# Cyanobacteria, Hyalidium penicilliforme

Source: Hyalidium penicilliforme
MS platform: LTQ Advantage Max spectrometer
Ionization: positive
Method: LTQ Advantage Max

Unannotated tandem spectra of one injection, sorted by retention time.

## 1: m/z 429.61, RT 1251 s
**strong (above 50% of base peak)** 415.4044; 414.2508
**medium (10-50%)** 412.7914; 411.3642; 402.2322; 387.3537; 386.4043; 318.3763; 317.1771; 261.2072
**weak (below 10%)** 412.1630; 405.8021; 400.8993; 399.4161; 393.2415; 390.3031; 375.3030; 369.4195; 368.7144; 361.3995; 359.7831; 358.8992; 351.9030; 348.2172; 336.4074; 246.2593; 189.0470; 165.1291

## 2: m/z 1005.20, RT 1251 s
**strong (above 50% of base peak)** 987.6176; 986.3862; 969.8905; 966.4221
**medium (10-50%)** 993.2820; 989.7050; 968.6042; 967.6062; 944.7651; 920.0365; 909.7623; 894.4944; 890.0323; 888.3899; 869.6927; 864.0206; 856.2874; 854.5782; 842.4188; 836.4552; 800.8556; 788.0909; 702.4614; 691.2419; 669.3531; 654.1997; 651.4361; 623.5676

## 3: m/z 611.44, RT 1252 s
**strong (above 50% of base peak)** 593.2692
**medium (10-50%)** 594.4203; 533.4600
**weak (below 10%)** 579.3258; 565.3427; 561.4017; 532.7296; 517.4506

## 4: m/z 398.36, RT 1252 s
**strong (above 50% of base peak)** 366.2426
**medium (10-50%)** 314.2240
**weak (below 10%)** 380.4557; 379.3855; 247.1870; 216.0478; 213.0951; 178.1176; 171.0227; 157.1061; 138.9496; 134.0387; 130.9634

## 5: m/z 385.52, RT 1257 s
**strong (above 50% of base peak)** 370.1073
**medium (10-50%)** 383.3002; 371.2661; 368.7079; 367.8420; 358.2716
**weak (below 10%)** 375.1400; 357.4369; 329.3012; 302.1931; 274.1836; 259.0439; 174.0648; 159.1228; 151.0847

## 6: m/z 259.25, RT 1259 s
**strong (above 50% of base peak)** 241.1763; 175.1726
**medium (10-50%)** 215.1541; 203.1100; 185.1399; 177.1507; 171.1416; 159.0930; 123.1322
**weak (below 10%)** 230.8504; 217.1734; 199.1117; 173.1339; 163.0912; 161.1724; 157.1312; 149.1352; 145.0700; 142.9832; 137.0830; 135.0980; 119.0730; 109.1469; 105.0222
